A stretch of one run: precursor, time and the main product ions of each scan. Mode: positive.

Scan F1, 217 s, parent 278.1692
**DOMINANT** 276.2662 239.2028 236.1394 227.1075 198.1832 183.1317 153.8912 151.1192 150.9920 150.0106

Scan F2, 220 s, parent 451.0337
**DOMINANT** 373.1968 319.1626 291.0360 285.6833 276.1811 273.2259 258.1189 214.9196 213.1211 144.0893

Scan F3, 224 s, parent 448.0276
**INTERMEDIATE** 423.0419 385.0848 359.0732 333.3480 330.0608 308.0334 217.0370 155.0437
**DOMINANT** 429.1175 149.0258

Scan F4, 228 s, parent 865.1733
**MINOR** 447.2455 418.3488 130.0360
**INTERMEDIATE** 454.1633 439.2087 436.2416 408.2110
**DOMINANT** 453.1665 438.1974 437.1951

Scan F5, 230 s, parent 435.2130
**DOMINANT** 433.2263 405.2567 404.2518 403.2498 334.1588 316.9296 234.1484 181.0607 180.0574 144.0810

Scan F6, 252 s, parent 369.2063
**INTERMEDIATE** 367.2451 211.1387 194.1254 108.0541
**DOMINANT** 351.2534 295.1891 290.1870 269.1346 254.1845 197.0756

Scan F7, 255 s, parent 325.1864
**INTERMEDIATE** 323.2587 287.2897 254.1029 223.0859 163.0808 152.9498 151.0068 113.0587 107.0798
**DOMINANT** 323.2201

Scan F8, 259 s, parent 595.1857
**DOMINANT** 543.1660 442.1681 396.2823 392.0509 352.1323 344.1864 337.2478 308.9045 291.1989 179.0643

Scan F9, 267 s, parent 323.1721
**DOMINANT** 321.2076 312.9716 285.2733 247.2131 236.1601 233.1241 229.8934 229.0975 172.0459 134.0746

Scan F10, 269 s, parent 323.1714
**DOMINANT** 321.2079 321.1450 244.0411 242.0091 241.1864 215.1040 161.1338 159.1168 123.0149 101.0032

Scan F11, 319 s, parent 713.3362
**DOMINANT** 563.4921 480.2003 474.1754 439.0495 375.2000 301.1836 279.2297 229.0771 196.9876 177.0628

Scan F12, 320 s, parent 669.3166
**DOMINANT** 669.3215 506.7884 299.0662 269.1339 231.1358 226.9556 194.0797 192.0557 159.9670 156.9435

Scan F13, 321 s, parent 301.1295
**DOMINANT** 299.2022 299.1547 289.9181 272.0574 262.9123 249.1013 213.1308 164.1623 113.0255 101.0057

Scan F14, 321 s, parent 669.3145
**DOMINANT** 558.2615 550.2596 526.2628 520.8352 387.1156 327.1809 324.1069 301.1714 294.2066 174.1438

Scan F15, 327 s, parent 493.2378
**DOMINANT** 449.4094 357.1781 352.1302 330.6527 301.1725 288.9213 287.1530 236.0418 209.0627 142.0629

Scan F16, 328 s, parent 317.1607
**DOMINANT** 315.2232 314.2870 280.1155 258.0879 240.9926 197.0379 157.1056 125.0988 95.0889 73.8971

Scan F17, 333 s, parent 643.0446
**DOMINANT** 640.4338 624.2011 622.1892 578.1307 371.1806 361.2376 353.2006 317.2110 268.0838 251.1278

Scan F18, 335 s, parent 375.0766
**INTERMEDIATE** 373.2307 327.6886 327.1953 294.2097 248.2415 236.0418 218.2305 177.0127 161.0942
**DOMINANT** 293.2086

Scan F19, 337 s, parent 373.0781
**INTERMEDIATE** 349.0663 339.0630 330.0586 317.0534 308.0388 294.2160 177.0027 165.0790
**DOMINANT** 348.0677 293.2086

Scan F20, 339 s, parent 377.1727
**INTERMEDIATE** 375.2600 356.2193 339.2179 295.1900 282.2972 280.1995 189.1298 163.1438
**DOMINANT** 294.2144 293.2077

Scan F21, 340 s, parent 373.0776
**INTERMEDIATE** 371.1623 334.2225 315.1943 294.2101 260.1989 245.0689 232.0382 199.0194 137.0569
**DOMINANT** 293.2089

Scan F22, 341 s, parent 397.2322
**INTERMEDIATE** 323.2192 254.1909 211.1285 174.1383
**DOMINANT** 379.2831 319.2145 317.2076 315.1891 283.1866 113.0200

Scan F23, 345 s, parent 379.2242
**INTERMEDIATE** 333.2195 300.2677 139.0206
**DOMINANT** 377.2296 377.1647 317.0617 281.1643 211.0925 197.0793 162.8360

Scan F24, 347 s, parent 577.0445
**INTERMEDIATE** 386.0918 385.0907 325.0709 279.1997 219.0647 193.0522 150.0283 144.9894 70.9421
**DOMINANT** 149.0230

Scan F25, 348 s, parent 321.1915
**INTERMEDIATE** 206.0951 178.0890
**DOMINANT** 319.2238 319.1877 303.2339 263.2412 261.9642 239.0534 201.8291 185.1499

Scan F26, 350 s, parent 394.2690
**DOMINANT** 379.2826 370.6574 339.0631 335.1617 323.2194 315.1907 295.1875 281.1300 214.1193 183.0987

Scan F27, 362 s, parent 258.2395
**INTERMEDIATE** 256.2581 238.1135 230.1482 219.0998 201.1661 197.0245 181.9959 173.0979 164.0453
**DOMINANT** 256.3019

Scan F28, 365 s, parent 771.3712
**DOMINANT** 612.1548 517.3220 424.2538 385.2231 315.1244 239.7406 210.0771 197.8100 111.0414 106.1026

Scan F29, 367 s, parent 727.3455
**DOMINANT** 724.4944 723.4900 624.2352 385.2197 371.2475 367.1999 364.2867 359.1848 293.0432 228.1381

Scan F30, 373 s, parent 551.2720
**DOMINANT** 513.1600 481.3559 465.5305 465.2472 426.1686 420.2653 414.8732 277.1284 153.0930 136.0336

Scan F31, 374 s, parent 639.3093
**DOMINANT** 533.0942 490.7089 374.1668 297.0592 279.2291 275.1177 267.0448 217.0320 186.0904 183.0705

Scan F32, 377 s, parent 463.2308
**DOMINANT** 461.4054 393.6891 351.3011 309.1223 302.7250 270.3071 258.2252 222.1278 151.1102 128.1103

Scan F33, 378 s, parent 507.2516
**DOMINANT** 427.2628 422.2242 421.2148 298.1173 279.1966 219.0719 192.1018 170.0919 164.1061 160.1080

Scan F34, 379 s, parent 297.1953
**INTERMEDIATE** 280.2371 261.2191 251.2388 169.1200 139.1085 139.0726 137.1350 121.1031 107.0886
**DOMINANT** 279.2345

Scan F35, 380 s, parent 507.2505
**DOMINANT** 505.2934 469.8914 391.2101 374.8998 363.6726 353.1981 275.1285 171.0632 165.1148 142.0615

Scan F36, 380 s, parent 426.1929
**INTERMEDIATE** 424.2654 395.2289 186.0686 171.0405 170.0475
**DOMINANT** 394.2329 393.2357 392.2385 169.0417 168.0581

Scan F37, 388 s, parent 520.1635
**DOMINANT** 517.3635 515.5715 498.5664 473.9031 473.1107 345.1572 334.0231 144.1092 129.0900 116.0497

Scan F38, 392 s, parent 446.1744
**DOMINANT** 444.3287 444.2227 347.1699 330.1714 234.0251 231.0645 185.0228 179.0650 156.9834 138.0643

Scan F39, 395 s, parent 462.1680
**INTERMEDIATE** 415.1928 377.1877 322.8825 317.1866 287.1258 262.1317 227.0636 199.0992 172.1352
**DOMINANT** 460.2588

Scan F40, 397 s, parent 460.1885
**DOMINANT** 458.3195 457.3091 441.3333 406.0407 399.0338 376.2299 321.0757 315.1923 231.1419 171.0764

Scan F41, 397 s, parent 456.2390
**DOMINANT** 415.0320 381.2140 368.2059 303.1548 301.1243 297.0530 246.1387 235.0704 159.0497 139.0773

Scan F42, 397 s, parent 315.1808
**DOMINANT** 313.1733 293.2513 277.2282 237.8826 220.0361 197.0798 169.9906 164.1163 129.9368 105.0636

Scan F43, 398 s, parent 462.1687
**INTERMEDIATE** 462.1628 442.1898 425.3077 399.8856 395.4727 392.9007 356.2276 261.1472 223.0993
**DOMINANT** 460.2589

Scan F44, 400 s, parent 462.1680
**INTERMEDIATE** 390.1576 330.9064 294.1454 270.9887 242.1189 181.0876 177.1161 177.0923 171.0594
**DOMINANT** 460.2614

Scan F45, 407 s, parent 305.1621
**DOMINANT** 303.2138 302.2203 288.1657 275.2044 245.8956 225.1018 223.0159 139.1455 117.0745 71.0076

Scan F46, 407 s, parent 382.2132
**DOMINANT** 359.2611 352.6757 271.1141 269.1356 237.1084 153.0554 141.0551 137.0590 109.0664 84.1122

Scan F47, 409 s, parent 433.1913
**INTERMEDIATE** 406.3334 171.0666
**DOMINANT** 431.2791 431.2003 416.3200 321.1304 250.1401 222.1477 215.0897 183.1021

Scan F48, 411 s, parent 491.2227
**INTERMEDIATE** 407.3005
**DOMINANT** 489.3298 488.3306 296.1070 289.1656 288.1540 275.1406 274.1407 245.1374 207.0331

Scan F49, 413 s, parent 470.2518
**DOMINANT** 467.5442 440.3080 423.2780 267.1760 191.0982 179.1316 162.0857 150.0677 134.0589 128.1054

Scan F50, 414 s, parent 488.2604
**MINOR** 486.2925
**INTERMEDIATE** 470.3237 456.3127 306.1697 289.1628 275.1437 258.1462 245.1395
**DOMINANT** 288.1574 274.1425

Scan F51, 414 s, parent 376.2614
**DOMINANT** 374.2980 337.2124 318.1690 290.0771 288.0268 249.1418 241.0390 234.1163 195.9973 179.1528

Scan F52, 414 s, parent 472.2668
**INTERMEDIATE** 311.2323 253.0339 251.1845 241.1656 200.9510 199.0943 179.0383 139.0749 134.0555
**DOMINANT** 470.3256

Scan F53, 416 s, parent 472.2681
**INTERMEDIATE** 470.4120 441.2529 359.9055 309.1464 274.1679 209.0794 166.0848 149.0621 114.0918
**DOMINANT** 470.3213

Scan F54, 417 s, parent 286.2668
**INTERMEDIATE** 284.2920 258.1548 234.0735 198.9418 185.1146 170.0813 154.1785 153.0661 150.9683
**DOMINANT** 284.3310

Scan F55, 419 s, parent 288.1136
**MINOR** 203.8900
**INTERMEDIATE** 286.1085 240.1224 238.9428 218.1422 199.0909 197.0576 160.1383 139.1125
**DOMINANT** 286.3117

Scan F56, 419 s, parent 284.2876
**DOMINANT** 282.2507 282.2006 271.1750 268.2990 250.1481 227.2016 197.1022 176.0554 153.9983 151.1079

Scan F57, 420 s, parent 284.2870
**DOMINANT** 272.1294 252.2103 251.2003 221.9441 212.9447 211.1625 195.0346 169.1122 169.0190 148.0461

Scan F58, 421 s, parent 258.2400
**DOMINANT** 256.3005 256.2609 256.0043 227.1503 211.0958 201.9508 149.1303 134.1049 95.0813 94.9162

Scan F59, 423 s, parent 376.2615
**DOMINANT** 376.2590 374.2946 309.2100 288.1619 244.1446 236.1088 205.1677 174.9060 162.0831 135.1186

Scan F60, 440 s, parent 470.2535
**DOMINANT** 466.8438 392.3081 370.0864 358.1984 347.1654 336.3209 307.2111 283.0396 205.0876 191.0919

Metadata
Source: Cyanobacteria
Instrument: maXis
Preparation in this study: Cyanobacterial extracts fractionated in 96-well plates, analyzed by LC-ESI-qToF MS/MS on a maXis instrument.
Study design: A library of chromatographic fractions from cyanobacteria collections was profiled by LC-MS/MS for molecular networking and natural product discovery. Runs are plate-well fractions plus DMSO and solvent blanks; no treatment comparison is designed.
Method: LC-ESI-qToF MS/MS, maXis
Title: Cyanobacteria
Repository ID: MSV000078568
